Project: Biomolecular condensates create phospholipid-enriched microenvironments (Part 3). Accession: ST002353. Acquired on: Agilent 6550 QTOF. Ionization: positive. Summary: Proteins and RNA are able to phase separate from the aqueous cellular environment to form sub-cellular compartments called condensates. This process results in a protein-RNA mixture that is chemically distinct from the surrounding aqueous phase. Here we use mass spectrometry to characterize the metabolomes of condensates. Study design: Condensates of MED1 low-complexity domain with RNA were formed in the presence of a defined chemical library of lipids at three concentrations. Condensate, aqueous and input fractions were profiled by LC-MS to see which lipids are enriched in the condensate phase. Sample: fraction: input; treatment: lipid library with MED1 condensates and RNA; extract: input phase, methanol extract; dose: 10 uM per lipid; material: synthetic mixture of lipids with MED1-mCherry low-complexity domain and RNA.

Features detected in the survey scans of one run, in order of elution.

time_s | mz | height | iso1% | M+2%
557 | 165.095 | 5.8e3 | - | -
557 | 467.420 | 5.5e3 | - | -
557 | 395.313 | 5.4e3 | - | -
557 | 322.317 | 4.8e3 | - | -
558 | 329.244 | 2.0e4 | - | -
558 | 413.337 | 1.6e4 | - | -
558 | 271.198 | 1.4e4 | - | -
558 | 387.285 | 1.2e4 | - | -
558 | 287.196 | 1.2e4 | - | -
558 | 373.269 | 1.2e4 | - | -
558 | 385.264 | 9.8e3 | - | -
558 | 455.384 | 9.2e3 | - | -
558 | 414.287 | 8.9e3 | - | -
558 | 399.355 | 8.7e3 | - | -
558 | 865.644 | 8.5e3 | 62 | -
558 | 195.132 | 8.2e3 | - | -
558 | 424.451 | 7.1e3 | - | -
558 | 262.252 | 5.2e3 | - | -
558 | 166.123 | 5.1e3 | - | -
558 | 399.285 | 5.1e3 | - | -
558 | 789.446 | 4.6e3 | - | -
558 | 487.300 | 4.1e3 | - | -
559 | 131.082 | 1.8e4 | - | -
559 | 304.286 | 1.3e4 | - | -
559 | 332.109 | 1.3e4 | - | -
559 | 441.369 | 1.1e4 | - | -
559 | 386.310 | 6.4e3 | - | -
559 | 849.649 | 6.3e3 | - | -
559 | 385.130 | 5.9e3 | - | -
559 | 663.091 | 5.1e3 | - | -
559 | 497.430 | 5.1e3 | - | -
560 | 505.472 | 2.5e4 | - | -
560 | 343.111 | 2.1e4 | - | -
560 | 106.050 | 1.3e4 | - | -
560 | 427.353 | 1.1e4 | - | -
560 | 443.347 | 7.8e3 | - | -
561 | 313.113 | 2.9e4 | - | -
561 | 342.015 | 1.8e4 | - | -
562 | 354.012 | 2.9e4 | - | -
562 | 123.100 | 1.6e4 | - | -
562 | 297.160 | 1.5e4 | - | -
563 | 239.107 | 3.1e4 | - | -
566 | 838.407 | 2.1e4 | - | -
568 | 345.070 | 2.0e4 | - | -
571 | 418.389 | 1.9e4 | - | -
572 | 262.239 | 2.2e4 | - | -
573 | 235.094 | 1.9e4 | - | -
574 | 388.394 | 1.8e4 | - | -
574 | 611.098 | 1.6e4 | - | -
575 | 828.517 | 1.5e4 | - | -
578 | 270.316 | 2.1e4 | - | -
579 | 346.017 | 2.4e4 | - | -
579 | 474.269 | 1.6e4 | - | -
579 | 199.169 | 1.3e4 | - | -
579 | 423.277 | 1.1e4 | - | -
580 | 252.109 | 2.3e4 | - | -
580 | 306.130 | 1.6e4 | - | -
580 | 209.158 | 1.2e4 | - | -
580 | 238.146 | 1.1e4 | - | -
580 | 238.116 | 1.1e4 | - | -
580 | 269.247 | 9.7e3 | - | -
581 | 234.098 | 2.8e4 | - | -
581 | 629.153 | 2.0e4 | - | -
581 | 385.305 | 1.7e4 | - | -
581 | 773.587 | 1.7e4 | 54 | -
581 | 413.337 | 1.5e4 | - | -
581 | 242.284 | 1.5e4 | - | -
581 | 641.109 | 1.5e4 | - | -
581 | 317.057 | 1.4e4 | - | -
581 | 462.362 | 1.2e4 | - | -
581 | 255.232 | 1.2e4 | - | -
581 | 343.111 | 1.2e4 | - | -
581 | 331.055 | 1.0e4 | - | -
581 | 209.189 | 9.5e3 | - | -
581 | 638.109 | 9.5e3 | - | -
581 | 219.138 | 8.5e3 | - | -
581 | 354.237 | 7.6e3 | - | -
582 | 355.296 | 1.8e4 | - | -
582 | 371.288 | 1.7e4 | - | -
582 | 343.260 | 1.7e4 | - | -
582 | 313.247 | 1.6e4 | - | -
582 | 399.322 | 1.5e4 | - | -
582 | 384.257 | 1.4e4 | - | -
582 | 285.217 | 1.4e4 | - | -
582 | 236.165 | 1.2e4 | - | -
582 | 312.226 | 1.1e4 | - | -
582 | 371.318 | 1.1e4 | - | -
582 | 271.200 | 9.9e3 | - | -
582 | 313.273 | 9.2e3 | - | -
582 | 715.490 | 8.8e3 | - | -
582 | 415.316 | 8.5e3 | - | -
582 | 455.383 | 8.3e3 | - | -
582 | 385.265 | 7.9e3 | - | -
582 | 429.332 | 7.4e3 | - | -
582 | 241.181 | 7.3e3 | - | -
583 | 411.286 | 2.8e4 | - | -
583 | 198.149 | 2.3e4 | - | -
583 | 260.166 | 2.3e4 | - | -
583 | 721.507 | 2.2e4 | - | -
583 | 298.347 | 2.2e4 | - | -
583 | 309.043 | 1.8e4 | - | -
583 | 341.281 | 1.6e4 | - | -
583 | 369.311 | 1.5e4 | - | -
583 | 311.198 | 1.4e4 | - | -
583 | 301.216 | 1.3e4 | - | -
583 | 342.015 | 1.3e4 | - | -
583 | 339.229 | 1.3e4 | - | -
583 | 336.236 | 1.1e4 | - | -
583 | 397.342 | 1.1e4 | - | -
583 | 185.154 | 1.0e4 | - | -
583 | 264.196 | 9.6e3 | - | -
583 | 220.170 | 9.4e3 | - | -
583 | 270.279 | 9.3e3 | - | -
583 | 300.289 | 9.1e3 | - | -
583 | 373.270 | 9.0e3 | - | -
583 | 170.118 | 8.9e3 | - | -
583 | 206.086 | 8.8e3 | - | -
583 | 414.288 | 8.2e3 | - | -
584 | 284.295 | 3.0e4 | - | -
584 | 353.237 | 1.9e4 | - | -
584 | 242.176 | 1.7e4 | - | -
584 | 383.327 | 1.4e4 | - | -
584 | 299.237 | 1.4e4 | - | -
584 | 241.216 | 1.3e4 | - | -
584 | 60.062 | 1.3e4 | - | -
584 | 234.209 | 1.3e4 | - | -
584 | 395.255 | 1.0e4 | - | -
584 | 359.253 | 9.3e3 | - | -
584 | 291.268 | 8.8e3 | - | -
584 | 278.182 | 8.3e3 | - | -
584 | 391.286 | 7.9e3 | - | -
585 | 520.333 | 8.9e3 | - | -
586 | 902.553 | 1.0e4 | - | -
587 | 330.070 | 1.6e4 | - | -
587 | 640.125 | 1.5e4 | - | -
588 | 316.099 | 1.6e4 | - | -
589 | 370.091 | 2.7e4 | - | -
590 | 246.109 | 3.0e4 | - | -
591 | 188.103 | 3.2e4 | - | -
591 | 358.368 | 1.4e4 | - | -
593 | 433.157 | 2.1e4 | - | -
593 | 374.341 | 1.1e4 | - | -
594 | 411.047 | 3.1e4 | - | -
595 | 340.358 | 2.3e4 | - | -
595 | 258.279 | 1.5e4 | - | -
595 | 658.125 | 1.2e4 | - | -
595 | 239.064 | 1.1e4 | - | -
595 | 872.542 | 1.1e4 | - | -
596 | 561.111 | 2.2e4 | - | -
596 | 689.065 | 1.1e4 | - | -
596 | 445.291 | 9.7e3 | - | -
597 | 286.274 | 2.1e4 | - | -
597 | 562.097 | 1.9e4 | - | -
597 | 582.119 | 1.5e4 | - | -
597 | 306.130 | 9.7e3 | - | -
597 | 565.088 | 6.7e3 | - | -
598 | 653.123 | 1.6e4 | - | -
598 | 256.264 | 1.6e4 | - | -
598 | 233.190 | 1.4e4 | - | -
598 | 297.208 | 1.3e4 | - | -
598 | 383.328 | 1.3e4 | - | -
598 | 330.336 | 1.1e4 | - | -
598 | 255.232 | 1.0e4 | - | -
598 | 397.342 | 1.0e4 | - | -
598 | 507.087 | 9.7e3 | - | -
598 | 165.114 | 8.8e3 | - | -
598 | 286.205 | 8.0e3 | - | -
598 | 584.113 | 7.8e3 | - | -
598 | 354.236 | 7.3e3 | - | -
598 | 363.320 | 6.7e3 | - | -
599 | 220.083 | 1.8e4 | - | -
599 | 299.233 | 1.4e4 | - | -
599 | 241.217 | 1.4e4 | - | -
599 | 411.358 | 9.8e3 | - | -
599 | 201.089 | 8.9e3 | - | -
599 | 659.113 | 7.7e3 | - | -
599 | 235.172 | 7.3e3 | - | -
599 | 654.113 | 6.8e3 | - | -
600 | 310.119 | 1.2e4 | - | -
600 | 249.194 | 9.9e3 | - | -
600 | 263.236 | 8.9e3 | - | -
600 | 357.310 | 8.0e3 | - | -
600 | 171.138 | 7.0e3 | - | -
600 | 168.102 | 6.2e3 | - | -
600 | 242.248 | 5.9e3 | - | -
600 | 386.315 | 5.7e3 | - | -
600 | 599.101 | 5.5e3 | - | -
600 | 441.402 | 5.5e3 | - | -
601 | 228.232 | 3.1e4 | 17 | -
601 | 254.176 | 2.1e4 | - | -
601 | 244.264 | 2.0e4 | - | -
601 | 413.336 | 1.4e4 | - | -
601 | 236.165 | 1.2e4 | - | -
601 | 343.111 | 1.2e4 | - | -
601 | 524.372 | 1.1e4 | - | -
601 | 238.114 | 1.0e4 | - | -
601 | 269.248 | 1.0e4 | - | -
601 | 328.107 | 8.0e3 | - | -
601 | 166.096 | 7.8e3 | - | -
601 | 238.093 | 7.0e3 | - | -
